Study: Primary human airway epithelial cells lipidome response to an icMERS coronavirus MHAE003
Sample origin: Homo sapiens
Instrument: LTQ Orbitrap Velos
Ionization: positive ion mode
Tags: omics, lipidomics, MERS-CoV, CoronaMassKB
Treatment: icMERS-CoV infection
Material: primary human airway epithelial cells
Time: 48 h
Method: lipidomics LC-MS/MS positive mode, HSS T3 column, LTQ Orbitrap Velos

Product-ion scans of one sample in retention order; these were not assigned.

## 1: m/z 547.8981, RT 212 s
531.108;41
530.034;100
528.458;14
522.557;13
504.299;34
500.946;15
488.432;16
475.971;18
463.142;17
383.160;15

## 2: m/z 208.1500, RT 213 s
191.188;26
180.207;20
178.217;6
164.207;7
146.187;56
133.061;17
132.104;100
125.989;16
103.099;9
97.098;18

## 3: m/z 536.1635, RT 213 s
415.036;47
359.029;16
344.976;22
341.017;6
299.062;100
281.051;54
223.063;10
221.084;10
167.056;18
149.045;51

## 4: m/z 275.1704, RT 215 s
233.266;100
229.879;33
221.005;31
213.109;44
176.214;41
172.165;57
163.202;50
141.040;59
129.171;41
100.134;34

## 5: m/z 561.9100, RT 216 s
552.887;13
545.194;20
544.309;100
543.492;36
530.636;21
529.974;96
527.576;34
518.059;20
472.296;15
464.147;23

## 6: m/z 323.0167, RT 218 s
305.350;100
304.337;9
291.019;20
278.340;10
267.857;12
264.204;9
249.293;19
241.246;10
225.164;15
61.911;9

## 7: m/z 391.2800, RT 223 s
374.329;4
373.304;23
359.337;4
355.440;4
301.043;4
280.066;10
279.236;89
261.271;16
167.142;18
149.107;100

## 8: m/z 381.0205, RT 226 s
372.304;16
364.188;31
363.261;100
362.354;29
335.383;7
321.261;9
320.392;6
246.308;12
207.105;7
157.200;6

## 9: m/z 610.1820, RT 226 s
418.995;9
415.037;10
400.985;10
355.070;100
299.062;23
285.010;28
281.051;11
239.095;16
221.084;23
149.045;15

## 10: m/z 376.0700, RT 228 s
323.019;100
140.144;7
102.092;5

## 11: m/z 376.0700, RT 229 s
359.178;100
358.389;25
357.349;7
344.300;7
341.108;44
318.353;4
279.230;4

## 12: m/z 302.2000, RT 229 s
302.197;100
202.108;3
184.170;2
140.144;2
128.107;3
123.117;21
102.092;53

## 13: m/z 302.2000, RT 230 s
285.256;26
284.269;28
241.247;11
228.246;4
212.232;6
202.119;13
184.118;15
140.171;11
123.084;30
102.134;100

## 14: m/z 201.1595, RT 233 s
183.143;46
171.855;19
171.169;100
169.117;5
156.182;48
154.151;5
153.026;9
138.147;74
111.117;5
74.094;71

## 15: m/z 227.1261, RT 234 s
209.223;53
208.232;26
197.172;11
195.157;32
191.200;6
169.128;100
167.189;5
151.130;93

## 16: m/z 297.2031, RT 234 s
280.308;3
265.308;5
227.886;13
227.197;100
195.177;16

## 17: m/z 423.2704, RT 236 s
223.105;100
140.143;4

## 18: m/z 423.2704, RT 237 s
414.930;36
406.390;4
405.328;13
391.275;9
363.418;4
223.834;4
223.163;100

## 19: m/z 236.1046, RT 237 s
219.251;100
217.264;7
194.075;4
173.215;5
160.207;4
150.119;4
146.094;10

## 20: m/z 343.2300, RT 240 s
325.346;46
313.304;14
283.190;34
269.317;47
255.220;46
211.165;100
195.204;12
183.086;15
181.155;14
143.148;59

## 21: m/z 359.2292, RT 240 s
342.294;13
341.286;16
327.369;4
301.324;3
285.190;10
271.319;17
255.220;10
211.221;10
143.149;100
123.084;5

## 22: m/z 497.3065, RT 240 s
271.152;3
241.141;4
239.125;7
195.099;100
186.058;4
165.088;61
163.073;24
151.073;34

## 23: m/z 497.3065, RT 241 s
488.234;10
479.492;15
465.392;100
439.392;17
421.494;12
315.278;11
281.266;14
271.195;37
239.260;12
195.137;23

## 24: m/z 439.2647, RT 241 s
343.149;10
313.138;5
239.100;62
227.125;12
223.105;100
195.099;52
183.099;14
163.073;8
151.073;19
140.143;11

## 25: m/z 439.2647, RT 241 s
421.331;35
409.407;100
407.411;63
381.452;30
376.190;11
375.337;95
363.374;37
239.240;75
223.236;81
171.193;12

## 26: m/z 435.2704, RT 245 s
426.926;52
418.394;52
390.745;34
361.437;100
341.406;50
323.196;34
289.265;41
269.316;48
255.307;32
213.250;47

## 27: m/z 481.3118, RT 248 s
472.967;96
463.477;88
423.343;42
421.402;18
405.304;100
387.296;49
369.212;74
265.299;24
239.172;20
157.174;34

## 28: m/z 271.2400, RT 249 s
253.262;10
241.268;6
239.151;6
225.229;4
215.246;4
196.030;4
195.164;56
156.962;4
156.138;100
74.108;33

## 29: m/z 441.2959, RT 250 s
424.499;9
423.486;14
409.383;3
383.377;6
381.443;10
309.379;8
187.878;5
187.220;100

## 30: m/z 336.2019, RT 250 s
319.302;90
301.274;62
291.220;100
251.270;17
243.306;19
215.198;23
201.211;19
155.184;28
141.139;30
123.140;91

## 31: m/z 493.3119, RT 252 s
475.474;18
464.417;12
461.500;24
419.397;12
417.401;9
399.225;7
329.329;7
271.269;8
239.153;66
187.176;100

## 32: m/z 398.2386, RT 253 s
363.359;100
353.351;18
338.421;27
329.151;33
301.181;9
295.246;22
265.156;9
257.078;14
235.216;10
111.151;8

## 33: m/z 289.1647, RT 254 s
272.160;100
207.943;53
184.051;52
163.875;48
163.865;50
149.057;58
127.127;48
123.117;54

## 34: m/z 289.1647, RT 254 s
272.254;100
271.215;77
261.185;12
259.271;8
245.269;11
244.201;17
243.303;17
215.264;9
184.219;13
172.223;7

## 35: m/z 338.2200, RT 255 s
320.265;53
320.183;51
255.164;35
254.113;100
242.192;36
239.150;42
140.144;72
101.059;38
100.970;36

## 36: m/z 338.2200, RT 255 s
321.333;89
320.309;100
303.350;22
302.376;12
293.299;33
292.364;15
264.323;12
169.216;11
141.153;24
115.104;35

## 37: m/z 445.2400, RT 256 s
429.237;31
427.378;11
371.348;100
313.299;46
311.332;31
253.288;77
239.238;16
237.276;13
181.182;35
137.113;13

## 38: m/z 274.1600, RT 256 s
257.138;28
239.127;100
221.117;54
211.133;49
193.122;61
169.122;13
113.060;37
111.081;23
111.044;15
101.060;13

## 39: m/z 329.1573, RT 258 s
311.296;15
297.312;6
255.186;100
237.217;6
197.158;24
195.131;19
183.095;33
181.209;18
165.113;5
137.072;38

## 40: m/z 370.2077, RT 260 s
353.970;7
353.271;100
352.413;6
265.201;24
221.239;5
177.128;16
133.092;7
89.045;4

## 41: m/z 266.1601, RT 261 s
249.197;32
248.163;100
248.135;60
221.190;27
202.132;52
192.077;29
190.107;59
160.936;28
103.039;36
98.875;33

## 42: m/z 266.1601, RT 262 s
249.248;7
248.271;100
247.267;12
231.172;5
220.274;9
210.252;4
206.202;9
190.237;11
188.975;4
137.082;5

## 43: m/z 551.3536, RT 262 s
533.366;44
519.457;27
493.354;25
477.402;41
475.423;34
457.452;24
345.379;23
329.309;45
227.273;23
187.188;100

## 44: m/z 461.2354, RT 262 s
461.235;87
401.251;20
387.205;26
329.158;29
269.136;39
255.120;100
195.099;56
181.084;40
137.057;26
123.042;23

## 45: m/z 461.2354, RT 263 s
443.467;14
401.388;38
387.327;100
329.293;63
313.267;25
269.223;42
255.211;92
209.179;12
195.184;38
181.110;20

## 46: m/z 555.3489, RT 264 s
546.225;43
537.556;63
497.411;54
495.573;27
479.377;100
461.425;47
443.401;31
409.359;33
181.142;27
123.064;22

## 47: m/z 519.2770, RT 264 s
459.444;30
445.362;100
387.304;67
327.231;42
313.248;53
311.244;22
255.186;50
253.231;53
195.161;38
181.124;20

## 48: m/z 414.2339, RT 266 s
398.053;8
397.396;100
396.480;14
353.319;4
309.307;17
281.185;4
265.271;7
221.241;19
177.220;7
133.080;14

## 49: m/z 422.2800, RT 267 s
413.802;20
405.391;18
404.417;26
377.198;23
359.316;57
341.238;100
325.297;39
223.244;12
195.209;13
123.163;11

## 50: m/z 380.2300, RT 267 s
363.335;25
362.355;100
348.386;12
345.101;25
335.386;17
334.672;13
317.344;18
306.380;26
113.118;16
97.080;13

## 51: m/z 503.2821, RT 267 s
503.283;50
429.246;37
371.204;49
311.183;79
297.167;41
253.141;100
239.126;54
195.099;89
181.084;62
133.086;41

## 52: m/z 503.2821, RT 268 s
486.442;30
485.482;100
429.376;90
397.388;21
371.367;55
369.390;38
239.267;18
195.237;54
181.120;18
133.141;19

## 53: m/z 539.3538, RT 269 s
530.794;14
522.328;34
521.539;20
481.543;31
463.379;100
445.333;47
427.454;13
409.264;15
215.169;71
181.161;30

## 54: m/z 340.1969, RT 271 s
325.324;15
323.377;49
322.382;100
321.049;7
282.349;7
281.317;9
267.306;7
254.321;7
155.014;19
99.074;12

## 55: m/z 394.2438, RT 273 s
377.331;100
376.396;48
362.388;10
359.328;12
349.417;6
331.315;9
289.263;10
209.124;15
113.051;13
99.112;6

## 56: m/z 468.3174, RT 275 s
451.434;13
450.382;59
423.394;37
410.492;16
405.297;100
387.373;79
369.144;11
353.367;12
329.247;16
157.202;13

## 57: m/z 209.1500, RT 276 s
209.151;100
191.107;5
167.107;4
163.112;3
149.096;3
139.073;56
135.117;3
135.081;4
127.073;3
113.060;3

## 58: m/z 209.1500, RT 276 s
191.193;76
173.187;6
167.115;13
163.194;11
153.081;5
151.156;12
149.167;9
139.854;4
139.104;100
135.124;6

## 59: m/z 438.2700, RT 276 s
421.339;34
420.421;100
406.457;22
403.330;20
380.420;20
375.389;47
345.167;23
341.357;49
123.006;18
113.045;33

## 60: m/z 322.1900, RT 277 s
305.245;36
304.315;100
290.318;18
287.264;39
277.270;11
265.277;12
260.218;12
209.207;10
186.239;20
138.052;17

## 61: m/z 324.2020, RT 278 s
307.317;28
306.350;100
305.373;18
292.292;15
278.101;13
266.291;14
265.306;20
264.272;25
254.272;10
239.124;15

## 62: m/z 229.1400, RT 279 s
212.208;20
211.153;100
193.170;14
187.129;6
184.169;12
183.231;35
154.082;4
141.123;7
123.146;7
102.117;3

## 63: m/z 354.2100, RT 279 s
337.358;33
336.394;100
319.398;20
309.335;11
296.341;10
295.366;8
294.342;10
291.270;24
280.197;8
101.102;12

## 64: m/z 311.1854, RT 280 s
293.335;100
279.290;16
275.344;20
265.285;13
253.285;54
237.219;11
195.225;12
153.199;16
140.096;33
111.103;18

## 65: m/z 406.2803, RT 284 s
389.344;16
388.359;36
343.293;100
342.674;16
325.254;97
309.235;66
304.313;13
225.159;20
167.159;18
157.070;16

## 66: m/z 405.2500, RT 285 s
388.462;28
387.467;100
370.378;17
360.435;17
345.322;15
341.349;23
330.387;14
329.381;19
273.214;16
255.270;11

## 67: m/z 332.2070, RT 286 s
315.251;100
297.273;30
287.124;34
269.218;82
255.289;6
251.292;7
229.276;10
227.200;6
211.120;14
169.190;13

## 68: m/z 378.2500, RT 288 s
361.416;39
360.384;100
343.288;64
333.335;58
315.309;71
265.315;17
167.209;18
155.191;24
123.116;33
113.143;18

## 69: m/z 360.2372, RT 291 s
344.370;53
343.323;86
329.334;14
317.369;13
316.376;40
315.342;17
298.320;100
271.287;16
155.134;16
139.041;13

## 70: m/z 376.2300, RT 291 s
359.263;35
358.313;70
341.226;78
331.223;63
313.255;100
295.304;43
255.217;43
195.232;35
137.114;35
123.106;40

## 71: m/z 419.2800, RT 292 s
401.418;100
387.338;32
374.303;69
356.292;50
345.367;56
287.238;33
271.200;26
269.256;22
255.215;51
213.131;35

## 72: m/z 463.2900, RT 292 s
446.353;100
405.459;47
403.491;22
400.437;37
387.457;30
376.387;22
369.337;23
257.308;22
197.231;18
181.191;18

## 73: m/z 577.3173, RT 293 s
503.442;100
445.363;53
429.361;19
385.318;41
371.230;49
313.273;33
311.281;55
255.178;29
253.219;51
195.126;24

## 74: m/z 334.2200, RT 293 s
317.219;100
316.280;58
299.213;38
289.247;46
271.183;42
214.273;16
204.259;17
169.156;18
115.125;14
97.120;21

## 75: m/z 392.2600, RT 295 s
375.446;34
374.389;75
357.344;33
347.331;20
329.312;100
318.331;19
311.313;48
123.151;29
113.155;22
97.105;27

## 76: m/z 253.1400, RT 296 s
236.267;4
235.228;100
217.163;9
211.236;4
207.189;6
196.211;4
195.213;19
193.159;9
181.185;4
123.121;12

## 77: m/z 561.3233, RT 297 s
501.482;20
487.490;100
441.456;27
429.425;45
427.452;47
369.363;83
311.356;88
297.295;20
253.262;52
195.193;24

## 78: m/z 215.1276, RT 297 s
197.185;100
154.197;9
123.117;32
97.109;49

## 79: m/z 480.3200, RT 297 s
463.433;48
462.503;81
445.388;33
435.276;57
421.450;27
417.404;97
399.317;100
383.390;35
365.446;87
123.142;76

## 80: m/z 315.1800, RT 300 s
239.125;42
209.115;9
207.099;12
177.088;15
163.073;100

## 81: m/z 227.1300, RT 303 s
210.099;9
209.250;100
191.165;16
185.233;23
181.208;8
169.209;50
167.792;8
167.155;36
163.162;4
153.130;7

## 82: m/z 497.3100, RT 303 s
437.253;13
423.236;10
365.194;14
251.126;6
239.125;56
209.115;7
207.099;15
195.099;100
165.089;33
163.073;29

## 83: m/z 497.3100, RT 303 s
479.458;45
465.480;38
439.346;100
437.425;52
423.449;19
421.310;83
365.322;18
271.191;61
239.210;43
195.172;24

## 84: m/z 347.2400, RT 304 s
330.389;26
329.408;100
319.381;10
315.042;12
305.297;9
302.722;20
301.355;14
256.953;14
242.296;10
161.154;11

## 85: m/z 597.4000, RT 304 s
579.534;9
539.426;29
521.443;100
503.391;66
485.436;8
273.180;29
255.184;9
239.191;9
215.091;27
181.171;13

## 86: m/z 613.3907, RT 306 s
595.573;35
555.478;31
553.477;17
537.439;100
519.336;40
358.180;33
357.207;31
356.206;17
215.156;24
181.121;21

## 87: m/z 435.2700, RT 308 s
417.429;100
403.437;58
390.336;35
377.445;36
372.400;27
365.417;27
293.336;41
285.264;15
281.293;50
271.289;16

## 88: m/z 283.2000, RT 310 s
255.288;27
251.262;90
247.268;64
225.254;30
223.232;67
207.201;100
156.201;34
140.168;35
138.164;58
123.091;24

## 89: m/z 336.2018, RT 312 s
319.309;34
318.293;100
301.376;27
300.695;7
278.309;7
136.178;26
123.151;13
113.153;9
111.143;6
101.113;10

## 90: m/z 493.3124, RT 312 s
475.437;77
461.357;33
435.475;100
434.840;36
419.363;40
417.390;45
412.409;27
405.390;35
399.449;32
287.266;20

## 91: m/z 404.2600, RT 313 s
387.331;34
386.399;39
359.266;34
341.317;100
330.343;24
323.280;13
283.347;13
197.193;9
169.197;9
123.108;9

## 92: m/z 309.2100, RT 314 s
291.329;100
267.296;7
263.284;10
251.265;37
233.211;15
209.113;8
195.237;9
175.187;22
123.129;8
117.090;23

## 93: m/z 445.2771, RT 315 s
385.256;99
371.209;88
313.199;75
313.163;76
255.157;46
253.141;100
239.125;32
195.099;83
183.063;42
181.084;69

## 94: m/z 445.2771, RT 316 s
429.267;45
427.436;19
385.366;81
371.345;100
327.404;14
313.314;82
253.264;38
237.235;11
195.167;36
181.200;17

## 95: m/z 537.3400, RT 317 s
416.037;91
415.036;29
360.030;22
345.979;16
300.062;100
299.062;97
282.052;54
281.051;47
167.056;24
149.045;65

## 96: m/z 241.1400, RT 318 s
226.284;6
223.923;15
223.199;100
209.240;8
205.257;13
197.243;3
183.174;5
168.209;3
111.126;20

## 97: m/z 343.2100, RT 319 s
326.326;16
325.272;100
311.328;23
298.321;28
297.308;17
269.269;15
255.195;33
243.226;17
239.130;13
195.192;13

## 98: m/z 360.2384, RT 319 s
343.338;59
341.817;9
325.355;34
315.349;100
314.734;14
297.225;64
247.286;14
157.140;12
127.105;10
113.138;10

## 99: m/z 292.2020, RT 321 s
275.266;12
274.331;45
247.271;8
235.259;3
229.136;3
223.021;3
222.193;27
221.267;100

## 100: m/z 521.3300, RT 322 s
504.496;29
503.536;100
489.517;59
485.526;49
447.519;31
445.459;55
427.496;43
409.446;29
339.409;29
255.219;24

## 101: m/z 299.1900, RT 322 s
282.114;6
281.233;100
267.240;14
255.807;5
254.192;9
223.058;6
211.246;14
201.199;6
171.102;12
138.106;8

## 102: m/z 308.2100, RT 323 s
291.336;32
290.277;100
280.297;12
272.320;7
250.292;9
248.285;18
211.219;6
208.188;9
180.217;8
164.202;6

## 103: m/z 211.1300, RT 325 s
193.220;100
175.176;11
169.127;5
151.106;10
149.168;3
147.184;29
109.086;3

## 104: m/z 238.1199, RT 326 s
221.212;5
220.266;19
219.191;12
180.153;22
178.226;4
166.175;7
156.193;100
139.154;4

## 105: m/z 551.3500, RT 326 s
534.410;29
533.528;97
519.559;51
493.469;100
477.334;53
475.497;51
457.388;35
439.489;38
343.240;34
329.271;33

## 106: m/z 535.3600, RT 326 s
329.187;27
329.158;46
309.203;67
269.135;39
255.120;100
197.115;26
195.099;68
181.083;40
137.057;42
123.042;42

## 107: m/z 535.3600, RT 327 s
517.500;59
503.558;60
461.401;86
459.326;100
403.361;49
329.271;61
269.300;48
255.247;46
229.064;53
211.171;59

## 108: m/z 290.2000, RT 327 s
273.236;93
272.300;100
256.201;9
255.204;24
245.243;15
227.064;20
171.163;9
135.108;10
125.146;7
113.108;9

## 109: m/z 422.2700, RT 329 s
405.429;10
404.344;81
387.365;9
377.357;100
376.392;24
359.322;27
127.105;8
123.104;26
113.060;15
111.063;10

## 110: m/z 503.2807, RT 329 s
503.280;100
443.298;25
429.246;38
371.210;21
369.225;17
311.183;55
253.141;56
239.126;20
195.099;47
181.084;21

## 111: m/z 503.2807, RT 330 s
485.507;14
443.435;49
429.389;100
371.346;48
369.357;28
313.282;18
311.306;59
255.228;15
253.226;56
195.146;39

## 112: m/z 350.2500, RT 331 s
333.334;24
332.322;86
331.371;8
318.309;8
315.299;10
305.287;8
292.319;100
287.339;27
276.309;10
266.281;8

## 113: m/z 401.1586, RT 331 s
384.341;3
383.357;91
371.346;4
355.420;3
265.991;10
265.227;100
119.098;5

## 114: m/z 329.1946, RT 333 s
311.385;100
297.350;99
283.193;10
273.299;13
256.290;13
255.298;22
253.234;19
213.053;14
123.154;51
97.088;12

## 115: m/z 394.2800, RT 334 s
377.433;100
375.836;8
358.393;19
331.310;42
292.361;18
157.165;11
139.183;13
125.099;14
123.145;22
114.935;11

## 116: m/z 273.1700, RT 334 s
256.198;100
255.290;59
245.284;10
241.279;7
231.222;6
227.222;10
217.198;6
213.259;10
183.218;9
171.109;55

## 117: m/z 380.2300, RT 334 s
335.214;100
334.212;13
318.182;3
293.205;4
140.143;5
120.088;4
119.085;7

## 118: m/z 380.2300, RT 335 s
363.431;5
362.285;22
345.388;5
335.972;8
335.302;100
334.383;12
293.272;8
292.173;4
119.071;3
